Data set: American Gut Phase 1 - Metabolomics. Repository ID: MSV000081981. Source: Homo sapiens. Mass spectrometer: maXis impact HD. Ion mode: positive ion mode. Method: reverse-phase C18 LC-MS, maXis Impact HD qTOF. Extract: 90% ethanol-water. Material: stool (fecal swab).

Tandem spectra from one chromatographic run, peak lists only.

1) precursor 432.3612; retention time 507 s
432.3629;50.5 430.3827;6.0 415.3571;6.2 311.3018;12.5 281.0993;9.3 267.0912;11.7 248.9894;6.0 233.0040;8.1 231.1293;6.5 229.0040;19.3 214.9831;9.6 213.0066;6.3 210.9912;9.9 203.1097;5.9 197.0128;18.0 196.9813;10.2 194.9937;11.1 192.1131;19.7 191.1062;64.5 191.0784;9.2 189.0942;10.8 180.9808;7.2 178.9998;7.4 171.0119;6.6 164.9873;11.6 164.0829;24.4 116.9948;11.3 98.9843;100.0

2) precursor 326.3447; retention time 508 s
326.3408;100.0 324.3314;16.5 310.3090;10.2 307.3220;7.8 307.2532;4.5 286.3103;8.0 284.2971;42.5 284.2635;4.7 270.3097;6.0 267.2729;8.9 256.2658;6.5 241.1054;7.3 186.2176;5.6 156.1328;6.2 133.1043;6.5 110.1068;4.5

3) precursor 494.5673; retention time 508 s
494.5693;100.0 492.8294;3.4 492.5702;8.0 492.5348;5.4 491.4416;3.0 443.9682;3.3 435.3448;3.9 433.3342;3.0 387.6620;3.4 381.6855;6.1 354.1215;4.6 352.2736;2.6 326.3189;2.4 313.2796;3.1 305.2563;3.9 282.1020;3.0 271.2146;3.8 270.3191;3.5 267.1773;3.8 233.1427;2.7 220.7581;5.3 197.1187;3.0 195.0825;3.4 172.0987;3.9 155.0096;4.3 123.1179;4.5 98.9849;11.4 85.0992;3.3

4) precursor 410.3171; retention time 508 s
410.3213;100.0 408.3550;10.1 408.3012;12.3 352.2175;8.5 311.2553;10.1 304.8272;12.3 260.2501;11.0 231.1361;8.2 215.1115;8.5 206.1321;24.5 191.1762;11.0 191.1055;28.6 189.0884;36.2 179.1826;13.2 176.1549;8.8 175.1447;8.5 164.0780;9.1 152.0798;10.7 151.0744;88.0 150.0682;23.9 149.1291;16.0 137.1312;17.0 136.1215;8.2 135.0858;9.4 123.1167;23.9 121.0985;11.0 109.1023;13.8 81.0708;28.9

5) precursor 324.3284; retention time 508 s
324.3257;53.6 285.2950;5.1 285.2630;4.6 284.2938;100.0 195.1643;3.2 167.0827;3.1 147.0779;3.0 128.1104;3.1 122.0979;3.0 85.1021;5.3

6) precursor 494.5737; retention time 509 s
492.4385;43.2 491.2987;49.0 487.3433;49.0 475.2354;47.1 433.3470;56.9 430.2973;100.0 409.8730;60.8 377.2225;45.1 330.8221;52.9 329.8149;51.0 317.3287;43.2 316.2563;64.7 295.0691;45.1 283.1776;98.0 281.7339;70.6 270.3208;51.0 269.0352;51.0 267.1702;41.2 254.1440;56.9 230.1630;43.2 227.2018;45.1 193.0480;43.2 171.0131;66.7 155.0152;64.7 123.1130;58.8 118.0647;49.0 109.1054;54.9 98.9897;78.5

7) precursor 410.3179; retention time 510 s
410.3218;100.0 408.3672;8.7 354.2588;6.8 353.3422;7.8 341.2643;6.5 321.2545;7.8 297.1972;7.4 218.1404;6.5 203.1780;8.1 203.1026;6.8 192.1099;12.2 191.1100;12.2 189.1659;10.5 186.2202;7.4 175.1543;13.9 175.0789;13.5 163.1480;16.1 163.0758;6.5 152.0809;7.0 151.0747;48.8 150.0671;11.8 139.1418;7.0 136.0824;6.5 133.0623;7.0 122.0701;7.0 118.0538;7.2 109.1044;8.9 81.0680;10.0

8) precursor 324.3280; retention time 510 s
324.3246;91.0 322.3214;3.4 302.8220;4.7 290.9049;3.4 286.3011;4.4 285.3043;20.8 284.7793;3.1 284.3378;3.3 284.2957;100.0 266.2937;6.6 263.0778;4.8 260.1690;3.1 226.2121;4.1 142.1191;5.9 136.0917;3.1 131.0696;4.0 128.1073;4.5 100.0272;3.5 85.0998;5.2 83.0853;7.4

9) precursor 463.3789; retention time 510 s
463.3736;100.0 461.3879;26.2 460.4075;18.0 448.3746;15.7 445.3718;34.3 441.8104;20.9 432.3528;22.1 404.3608;25.6 403.3698;19.2 359.0284;15.1 347.3305;30.8 311.2989;72.1 300.0688;14.5 286.2581;16.9 261.2536;25.0 227.2034;14.5 223.1298;15.1 215.1773;15.1 214.1376;20.3 201.1272;16.3 167.1810;16.3 166.0888;16.3 163.0762;28.5 139.0780;36.0 125.0590;15.1 123.1194;16.3 89.0595;18.0 81.0675;18.0

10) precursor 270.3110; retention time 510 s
254.2460;69.0 225.1357;86.2 175.1493;65.5 165.1668;79.3 113.0947;100.0 107.0487;82.7 85.1016;93.1

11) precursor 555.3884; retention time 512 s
555.3876;100.0 553.4088;3.3 552.4406;8.0 535.4578;3.4 489.6851;2.9 433.3579;2.9 429.3662;3.4 407.7670;3.1 365.2793;2.8 320.2700;4.3 311.2997;3.3 309.2003;2.8 283.2759;3.1 252.2325;2.9 233.1863;4.0 233.1602;4.6 227.2015;3.9 203.1343;3.1 202.1466;3.3 182.1357;3.4 175.1452;3.7 160.1395;4.2 144.9425;2.9 144.1049;3.3 135.1170;5.4 117.0898;6.7 90.0604;2.8 87.0453;2.8

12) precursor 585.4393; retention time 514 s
585.4364;100.0 583.8671;8.9 583.4093;24.2 582.8964;15.8 582.4008;14.5 551.4295;8.4 504.3654;10.2 371.2406;8.1 337.2242;8.1 291.2130;7.6 263.1760;8.1 231.2053;9.7 228.2137;9.4 228.1593;7.4 227.1999;59.8 200.0768;7.4 197.1350;9.9 184.1770;7.9 181.1198;10.7 176.0630;8.4 152.0790;9.4 146.0544;8.6 137.1317;7.4 131.0742;7.6 101.0989;9.4 89.0613;8.6 81.0320;24.2 77.0611;9.4

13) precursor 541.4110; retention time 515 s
541.4102;100.0 539.5522;5.8 539.4064;8.8 539.3689;5.0 538.5362;7.0 502.9072;5.0 419.2752;4.7 409.9502;5.4 407.8516;5.0 406.6603;6.5 300.3113;5.8 285.8130;4.9 285.3030;4.5 284.2904;10.8 284.2567;7.6 283.2739;11.2 256.2580;10.4 240.1428;5.2 231.1263;4.7 224.0728;4.7 206.2630;5.2 142.0275;8.1 119.0894;6.3 117.0882;4.5 108.0877;6.1 95.0863;6.3 89.0605;4.5 87.0435;22.8

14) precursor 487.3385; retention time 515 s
485.3920;12.9 466.3360;8.8 452.2505;10.5 432.2751;34.4 431.2723;44.2 428.1711;8.5 415.3519;8.5 415.2545;15.0 377.2275;12.9 375.2096;100.0 357.1725;7.5 339.3543;7.8 320.1609;7.8 319.1399;38.4 303.2284;10.2 264.0854;16.3 263.0836;36.1 243.0547;11.2 231.1120;10.2 189.1216;10.9 187.0518;8.5 155.1833;12.2 149.1297;15.3 141.0140;8.2 126.0526;9.5 116.0682;8.8 87.0394;9.2 85.1018;7.5

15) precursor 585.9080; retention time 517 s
585.9094;60.2 583.8329;5.5 583.4645;8.9 583.4164;14.1 583.3791;6.3 506.3550;5.4 500.4388;8.7 447.2950;5.8 414.4130;10.3 390.2372;5.8 379.2721;5.2 304.2057;5.1 271.2262;5.5 255.2298;5.2 249.8323;7.0 228.2057;12.9 227.2001;100.0 199.1673;11.8 175.1332;9.2 173.1525;7.3 171.1390;10.1 137.1090;5.5 130.0880;5.7 117.0906;22.8 115.1110;14.7 97.1039;6.7 86.0591;11.9 81.0291;5.5

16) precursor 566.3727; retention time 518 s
566.3713;100.0 564.3983;8.7 563.3760;5.2 563.3367;3.7 551.1808;3.0 546.4938;3.2 371.2219;3.8 327.2063;3.4 310.3178;8.2 309.2783;5.2 299.2490;3.7 284.2944;2.9 283.2561;3.7 282.2864;11.9 254.7223;4.2 228.1999;4.4 227.2008;55.1 215.1616;3.1 185.1563;2.9 175.1492;2.9 175.1268;4.1 121.1037;3.1 117.0930;10.6 99.0833;2.8 89.0603;4.2 87.0443;4.3 85.1049;3.6 81.0321;4.3

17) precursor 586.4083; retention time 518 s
586.4159;73.6 584.4376;17.0 582.8784;14.9 568.5129;20.0 567.5071;24.7 485.8485;20.8 416.2601;15.7 352.2509;14.0 318.2375;17.9 315.7097;17.0 286.6861;13.6 267.1652;19.2 259.2133;14.9 255.2224;17.0 233.1748;18.3 230.1582;24.7 227.1982;100.0 199.1330;13.6 189.1637;14.5 183.1744;22.1 175.1324;43.0 173.1513;20.4 171.1379;15.7 144.1042;17.9 124.0775;13.6 118.0948;26.0 117.0905;79.2 101.0940;34.0

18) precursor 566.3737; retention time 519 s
566.3719;100.0 564.6078;3.8 564.4065;7.0 563.8890;5.5 563.5351;4.7 563.3325;4.7 555.8794;3.6 390.2528;3.1 327.3333;5.0 323.2118;7.5 313.3159;3.6 311.3049;8.7 300.3052;3.1 283.2809;7.9 282.2809;17.4 281.2949;5.4 274.1580;3.0 267.1644;3.0 266.2543;3.9 255.2324;6.2 228.2055;10.8 227.2029;31.8 178.9040;3.1 153.1252;3.0 137.1314;3.1 133.0839;4.7 117.0871;4.3 101.0647;3.5

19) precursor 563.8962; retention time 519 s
563.9006;17.1 562.3729;15.1 562.3250;16.7 561.3994;16.1 561.3284;72.2 560.5188;10.4 441.3229;13.4 352.2482;15.1 333.2214;16.7 319.2784;10.4 310.3099;21.7 284.2818;11.0 283.2642;20.4 282.2675;26.1 281.2988;10.7 280.2622;10.7 255.2422;21.7 228.2052;23.7 227.2028;100.0 213.0551;10.0 204.1484;11.7 156.0978;12.0 153.0683;11.7 144.1114;13.4 137.0492;11.4 134.0806;11.7 119.9530;12.4 81.0705;11.4

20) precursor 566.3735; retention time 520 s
566.3740;100.0 564.4449;3.7 564.3735;5.6 563.8982;3.1 563.4304;3.0 557.9642;2.9 464.7966;2.8 345.2181;3.0 310.3098;6.0 309.2833;2.6 300.2949;3.4 283.2644;4.2 282.2806;11.0 264.2744;3.0 255.2319;6.6 228.2040;5.6 227.2007;34.4 210.0743;2.9 199.1683;5.9 195.1381;3.2 171.1384;3.1 133.0945;4.7 123.1208;2.8 118.0634;2.3 117.0934;2.4 117.0525;3.5 99.1181;2.5 87.0429;3.7

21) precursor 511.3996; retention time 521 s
511.3991;100.0 509.5503;13.2 508.6046;1.8 508.5456;21.1 508.3615;2.2 494.4962;1.6 493.8602;1.8 493.4930;2.5 493.4219;2.3 492.4229;9.3 383.9746;2.0 375.1081;1.5 284.2977;3.6 283.2628;8.8 265.2538;4.0 256.2599;4.5 247.2409;2.6 246.1004;1.5 227.1986;3.3 209.0788;1.5 188.1054;1.5 181.1599;2.7 173.1434;1.6 153.1244;1.8 133.0864;1.8 127.1526;2.1 121.1002;1.8 98.9830;3.8

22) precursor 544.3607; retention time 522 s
544.3577;100.0 542.5673;3.5 542.4447;4.2 542.3942;4.1 541.4628;6.5 541.4311;6.8 541.3987;5.5 533.2799;3.5 478.4212;3.5 474.3123;3.7 417.2502;4.2 400.7613;3.8 380.7608;5.9 342.2360;5.2 284.2706;3.8 279.1840;4.5 277.2236;5.9 267.1854;6.5 256.2468;4.2 255.2414;5.1 251.1907;3.6 228.8161;4.0 227.2015;21.7 205.1973;4.2 191.1932;4.2 117.0921;5.1 95.0856;6.8

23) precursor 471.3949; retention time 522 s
471.3973;100.0 469.4392;3.4 468.5405;3.3 468.3785;5.0 454.3905;6.3 454.3392;3.9 453.3833;17.1 452.4559;4.1 451.3546;4.2 363.1594;2.7 299.2716;3.0 227.1457;3.2 178.1062;5.1 177.1037;60.6 162.0867;2.7 161.0788;4.7 160.0764;75.8 159.9917;3.7 159.0908;55.3 133.0824;4.0 133.0163;3.5 132.0831;3.0 132.0454;4.4 130.0639;9.2 117.0636;4.6 115.0581;5.3 95.0902;3.2 84.0453;3.3

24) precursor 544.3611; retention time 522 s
544.3558;100.0 542.4554;11.4 542.4000;15.6 541.4117;48.2 527.4465;11.7 526.4164;10.4 525.4037;15.0 524.4104;9.4 501.4071;8.5 482.2115;9.4 429.4135;9.4 429.2952;10.4 351.2399;9.4 332.2138;11.1 310.2441;11.4 309.2863;8.5 302.2076;10.7 245.0930;10.4 233.1766;14.3 227.1996;23.1 227.1785;8.1 157.1212;8.1 133.0873;16.0 117.0924;16.6 115.0704;8.5 107.0832;8.1 92.0533;9.1 81.0691;8.5

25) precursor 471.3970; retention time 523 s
471.3921;100.0 469.3608;4.6 468.5390;14.5 468.3680;16.9 454.3909;14.1 453.3849;33.9 451.3759;4.5 422.3549;5.0 413.3748;4.3 299.2851;5.1 295.3131;6.4 231.0172;4.3 213.1702;4.5 178.1045;6.7 177.1015;51.3 162.9101;4.2 161.0787;21.4 160.0759;87.2 160.0492;5.1 159.0905;61.8 153.0037;4.6 151.1520;4.8 148.0634;6.4 142.0641;12.3 132.0792;26.7 132.0457;7.3 131.0692;6.9 126.0345;4.5

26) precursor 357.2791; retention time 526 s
357.2760;100.0 355.2667;7.0 355.2322;4.2 340.3601;6.2 339.3407;5.6 310.3220;8.0 275.1997;7.0 261.1760;5.1 248.1703;5.1 247.1691;7.6 243.2057;5.2 215.1897;7.3 201.1643;5.9 189.1286;5.2 178.1258;4.1 164.1512;4.1 161.1334;7.6 149.1362;3.8 149.0999;4.8 147.1152;4.9 145.1054;4.2 137.1003;3.8 135.1146;8.7 121.1000;5.6 115.0761;5.8 109.1017;6.8 109.0697;4.8 95.0854;6.2

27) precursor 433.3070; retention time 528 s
431.3512;8.2 431.2908;3.5 283.0822;6.9 273.2505;3.1 267.0917;4.4 265.0733;5.7 247.0102;6.6 234.9838;4.2 233.9947;5.0 229.0040;17.2 217.0008;3.6 214.9914;7.6 214.0057;4.3 213.0076;19.1 210.9934;10.8 198.9865;8.0 198.0122;3.5 197.0100;22.2 196.9718;6.7 194.9954;10.5 181.0890;4.4 180.9806;7.2 179.0006;17.7 165.1592;3.1 116.9948;6.6 98.9842;100.0 89.0629;3.4 86.1053;4.3

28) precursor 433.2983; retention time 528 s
433.3009;69.4 431.3528;12.5 431.2879;5.4 311.2969;5.0 283.0815;4.2 281.1119;6.1 267.1740;6.9 267.0883;8.1 247.0101;5.8 230.0011;5.1 229.0026;19.7 214.9823;8.3 214.0062;9.9 213.0056;39.3 210.9908;7.5 200.9936;6.2 198.9923;16.3 198.0085;7.7 197.0130;26.3 196.9754;7.5 194.9956;14.6 182.9957;10.3 180.9781;16.3 178.9677;5.3 165.9855;5.1 164.9840;5.8 116.9956;7.8 98.9836;100.0

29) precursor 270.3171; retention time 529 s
270.3163;100.0 251.1728;5.9 200.2037;5.3 154.1240;8.0 152.1045;6.8 146.1032;5.7 124.0903;8.4 102.0558;7.5 96.0774;3.7 85.1011;18.3

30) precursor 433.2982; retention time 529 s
433.2981;100.0 431.3522;11.3 431.2767;3.7 281.1036;12.1 267.1713;5.6 267.0905;16.2 247.0101;12.6 230.0035;8.2 229.0011;15.1 216.9986;4.6 215.9868;3.9 214.9858;17.8 214.0058;4.5 213.0070;26.9 210.9932;4.1 199.0101;6.0 198.9895;9.3 198.0151;5.8 197.0123;12.6 196.9761;8.0 194.9954;17.5 182.9788;3.6 180.9824;8.2 178.9993;6.7 171.0132;3.5 164.9835;7.0 116.9955;5.0 98.9846;69.1

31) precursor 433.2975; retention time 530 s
433.3005;100.0 431.3479;4.2 283.0873;5.7 282.1057;3.5 281.1012;6.1 267.1769;7.1 267.0915;9.7 232.9972;8.4 231.0155;8.1 230.0035;4.8 229.0023;28.1 216.9990;7.6 214.9878;8.1 214.0060;5.1 213.0069;19.2 210.9916;4.1 201.0098;4.1 198.9903;22.0 197.0106;12.5 196.9754;6.7 194.9968;17.2 180.9782;4.4 179.9990;6.9 179.0028;3.5 151.0725;4.0 137.0083;6.1 116.9932;10.7 98.9843;87.9

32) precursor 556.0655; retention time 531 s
554.4268;25.8 553.4064;40.5 539.4192;11.6 537.5210;10.2 487.3332;11.0 447.2906;10.8 407.3130;12.5 291.2245;18.7 244.1641;25.2 233.1747;37.1 215.1485;16.1 195.8016;10.8 195.1479;11.9 186.1241;55.0 180.0991;10.8 176.1358;21.0 175.1337;83.0 157.1043;25.2 146.1121;19.0 135.1040;13.6 119.0837;13.0 117.0901;100.0 115.0742;11.6 108.0825;14.5 100.0826;9.9 99.0820;18.7 87.0430;29.2 81.0312;30.6

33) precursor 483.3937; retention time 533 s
483.3938;100.0 481.5607;16.9 481.4465;6.4 481.3947;5.8 481.2648;14.3 481.2018;7.0 480.5483;28.4 475.3846;7.2 465.3868;24.1 464.3861;39.2 440.4088;8.7 439.4016;24.1 313.2691;10.7 311.2125;8.0 256.2946;6.4 256.2514;6.0 233.1982;5.0 189.0904;5.6 177.1106;6.0 137.0811;5.4 133.0868;6.2 132.0852;9.1 129.0981;6.0 125.1312;5.0 123.1017;6.2 122.0325;5.4 87.0429;5.6 81.0683;6.4

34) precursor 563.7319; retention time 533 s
561.3915;26.7 561.3231;100.0 545.3879;10.8 545.3536;12.2 525.8618;11.5 465.3782;10.4 427.3114;13.2 369.7585;10.8 369.2643;11.8 334.2496;12.2 310.3126;60.7 309.3324;12.5 299.3004;11.5 283.2787;36.5 282.2799;57.6 271.1955;11.1 259.2049;11.5 244.1713;12.2 233.1739;20.8 215.1448;27.4 197.0395;10.4 186.1233;13.9 175.1323;31.2 149.1356;11.8 117.0905;40.3 108.0849;11.1 103.0751;11.1 89.0570;16.0

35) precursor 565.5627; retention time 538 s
565.5674;87.4 563.3450;7.6 562.3307;11.9 431.7225;4.2 429.3175;4.0 399.3393;5.1 381.2502;4.2 327.3305;11.5 312.3227;4.7 311.3170;20.1 311.2887;8.8 310.3119;100.0 309.3271;24.2 299.3056;14.1 284.2999;8.4 283.2822;35.6 283.1753;4.2 282.2812;90.5 281.2903;11.0 225.1893;4.5 203.1498;4.0 197.0857;4.1 186.1266;9.8 175.1337;19.8 129.0684;5.5 117.0951;7.3 101.0767;4.2 81.0317;7.2

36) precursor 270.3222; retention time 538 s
231.0537;47.6 220.8792;50.0 219.1844;100.0 99.0449;45.2 85.1006;64.3

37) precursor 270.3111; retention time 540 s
253.1801;55.3 243.1319;63.2 235.1945;71.1 230.0623;100.0 202.0880;50.0 197.1558;84.2 139.0622;52.6 132.0866;71.1 97.1021;63.2 85.1019;97.4

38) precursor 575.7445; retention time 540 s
573.4292;13.7 573.3668;22.9 545.1162;11.2 437.7960;12.6 389.2512;12.8 354.2549;11.5 352.2516;33.9 302.2122;12.8 274.9860;11.2 259.8459;10.1 255.9634;9.8 244.1692;24.0 233.1722;23.2 215.1460;42.4 204.1539;16.4 195.8064;10.1 186.1241;51.4 177.1201;10.9 176.1304;12.6 175.1331;72.9 173.1371;9.8 157.1039;12.8 146.1103;22.4 117.0917;100.0 101.0916;11.5 99.0805;16.9 87.0428;12.8 81.0318;36.3

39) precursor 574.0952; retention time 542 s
572.4939;8.5 571.4286;21.9 545.3761;6.8 447.3069;7.0 352.2497;20.3 348.6799;6.8 291.2162;9.5 282.2787;7.2 273.1795;14.5 244.1664;11.6 233.1776;32.7 227.2010;17.0 224.1763;6.6 215.1425;17.8 203.1281;7.5 186.1242;23.8 175.1347;100.0 157.1249;8.7 145.1015;6.6 133.0843;8.5 118.0944;11.0 117.0913;87.5 115.0725;23.6 108.0917;10.1 101.0956;9.9 99.0829;6.4 87.0452;12.0 81.0313;20.7

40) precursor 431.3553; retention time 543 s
431.3525;100.0 429.3241;9.6 429.2823;16.9 415.2740;3.6 413.3315;4.4 403.3582;4.1 386.3575;3.2 372.3725;3.3 319.2143;3.4 311.2981;10.0 295.0077;3.1 283.2307;3.4 245.1492;5.5 233.2283;3.0 222.1210;3.4 219.1352;3.0 206.0888;3.2 188.0860;3.2 169.0412;3.0 167.0695;40.9 166.0908;7.5 162.0478;3.6 152.0687;3.1 151.0740;3.3 143.0893;4.2 116.9944;12.5 98.9836;53.8 95.0831;6.0

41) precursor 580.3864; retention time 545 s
580.3854;100.0 578.4252;11.5 578.3276;6.7 510.2983;5.9 389.7940;8.2 389.2575;11.5 331.2052;10.6 324.2910;9.8 310.3069;16.2 302.2119;9.0 299.2659;7.5 293.2428;7.5 284.8683;5.7 282.2746;18.2 281.2534;6.4 273.1865;14.9 255.2344;11.3 247.8338;7.0 244.1702;15.6 233.1740;11.9 228.8212;6.2 227.2052;9.2 186.1260;22.4 175.1338;20.1 117.0870;17.3 115.0757;8.0 109.0985;9.3 81.0312;13.3

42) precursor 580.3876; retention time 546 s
580.3915;100.0 578.4808;16.3 578.3809;19.4 577.9025;12.8 577.4823;25.6 506.7522;10.2 461.1974;9.5 447.2992;9.5 331.2262;14.9 324.2911;11.4 324.2651;11.8 302.2029;9.2 291.2220;17.3 284.8234;10.4 284.2974;13.0 284.2682;12.6 283.2653;18.7 282.2808;23.7 255.2217;12.1 233.1782;36.0 227.2034;11.8 186.1288;20.8 175.1327;10.2 146.1140;16.1 123.1193;12.3 117.0920;46.2 85.0659;12.8 81.0310;14.7

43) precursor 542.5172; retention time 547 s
542.5132;100.0 540.5511;12.7 540.4542;11.8 525.5088;25.6 524.4998;34.6 523.5016;7.8 523.4042;5.9 522.4850;9.1 507.4978;16.1 506.4886;13.6 299.2736;5.2 270.2761;40.9 270.2365;4.6 256.2674;17.1 253.2716;5.7 252.2701;13.0 238.2468;4.8 233.1954;5.6 227.1968;6.4 221.1367;6.4 213.9165;4.6 213.0904;7.6 185.1888;4.6 165.1289;4.9 151.1442;6.7 150.1003;9.1 95.0882;5.2 87.0455;12.3

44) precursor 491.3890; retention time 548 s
491.3871;100.0 489.4307;8.1 489.3381;17.9 488.4485;8.7 476.2796;7.2 435.2658;7.2 385.3558;13.0 353.3214;12.4 319.1693;8.7 285.2555;7.8 235.1138;8.4 229.0562;9.0 220.2233;10.1 207.2281;9.2 197.1961;7.5 195.1273;8.1 188.1137;9.8 177.1090;8.1 163.1466;8.7 161.0992;7.2 135.1182;19.7 128.0616;8.7 116.9000;9.8 111.1168;7.5 107.0871;9.2 99.0439;9.5 98.9828;17.6 87.0459;8.7

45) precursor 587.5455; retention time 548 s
587.5480;100.0 585.9094;3.8 584.4512;4.2 452.2853;2.2 445.2756;3.4 413.2573;2.2 387.8654;2.2 371.2398;2.7 352.2682;3.1 350.2750;2.4 350.2331;2.3 335.2447;3.3 306.1972;2.7 291.7200;2.3 291.2170;2.7 262.1990;2.9 257.9347;3.8 233.1731;4.2 194.1055;3.8 193.1544;3.6 193.1105;3.4 175.1319;5.2 140.0862;2.4 117.0902;6.9 115.0779;2.8 87.0454;5.7 87.0244;2.2 81.0303;2.4

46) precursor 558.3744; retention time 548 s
558.3749;100.0 556.3867;17.4 555.4240;12.5 555.0927;8.4 542.4929;11.0 542.3973;8.7 532.5569;9.6 427.1775;11.9 403.3451;8.4 353.2370;9.0 333.2033;8.7 309.2796;10.1 282.2593;12.5 281.2255;9.6 263.2089;9.3 255.2309;14.2 252.0463;8.7 227.1792;8.1 202.1053;8.7 196.1153;9.9 177.1162;9.0 171.0220;9.6 124.0884;20.0 117.0918;13.0 99.0827;8.7 94.0665;11.3 88.0483;12.8 87.0441;16.8

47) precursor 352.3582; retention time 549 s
352.3571;100.0 350.2733;3.9 334.3431;5.3 311.0458;4.4 291.1600;5.8 286.0709;4.8 184.1219;4.6 153.0912;9.0 87.0485;6.3

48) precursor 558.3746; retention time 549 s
558.3757;100.0 556.4291;15.5 556.3590;25.6 555.4329;14.1 538.4615;13.4 537.4850;15.5 513.3492;14.1 420.2834;14.8 361.2968;14.4 358.2831;14.4 357.2806;17.7 333.2790;11.6 282.2800;14.4 277.2029;14.1 265.2472;11.9 255.2273;22.7 227.2045;15.9 217.1021;10.8 203.1232;14.8 177.1181;11.6 159.1345;11.2 151.1109;11.6 145.0887;11.6 124.0875;53.1 123.1182;10.8 117.0913;19.5 105.0708;10.8 89.0613;10.8

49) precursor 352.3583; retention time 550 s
352.3566;100.0 350.3482;6.1 350.1795;5.4 338.3265;3.8 334.3054;4.5 328.2543;5.4 306.3126;4.5 293.0873;3.6 251.1765;5.8 231.1034;6.1 230.1398;5.2 213.1317;5.6 169.1915;6.5 159.0670;3.8 157.0948;4.9 97.0998;7.2

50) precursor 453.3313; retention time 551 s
453.3371;83.6 451.4264;8.0 451.3612;6.1 451.3214;4.9 450.4116;10.4 436.4247;5.3 433.4390;4.9 343.0730;4.1 284.8340;6.5 271.2965;5.3 265.2484;4.1 241.1935;4.5 215.1248;4.3 205.0822;8.2 205.0509;5.1 201.1843;5.9 188.0391;11.7 187.1813;6.1 187.0363;100.0 184.1273;6.5 175.1435;4.9 173.1359;6.3 157.1179;6.3 151.1462;5.1 135.1168;4.1 99.0792;4.7 98.9826;10.2 89.0462;5.3

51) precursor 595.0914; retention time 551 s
593.5862;47.5 593.4644;10.4 593.3796;13.5 592.3856;16.0 563.3573;11.0 433.3017;17.0 331.2445;15.1 331.2163;17.3 310.3119;73.9 309.3329;12.3 291.2126;22.3 285.8199;11.3 274.1924;14.5 260.1775;11.6 244.1613;31.1 233.1779;14.8 215.1441;19.2 204.1508;10.4 201.8096;12.9 195.1561;12.6 186.1243;33.3 175.1351;83.6 157.1317;10.4 124.0899;14.5 117.0909;100.0 115.0742;35.8 87.0428;44.3 81.0302;24.5
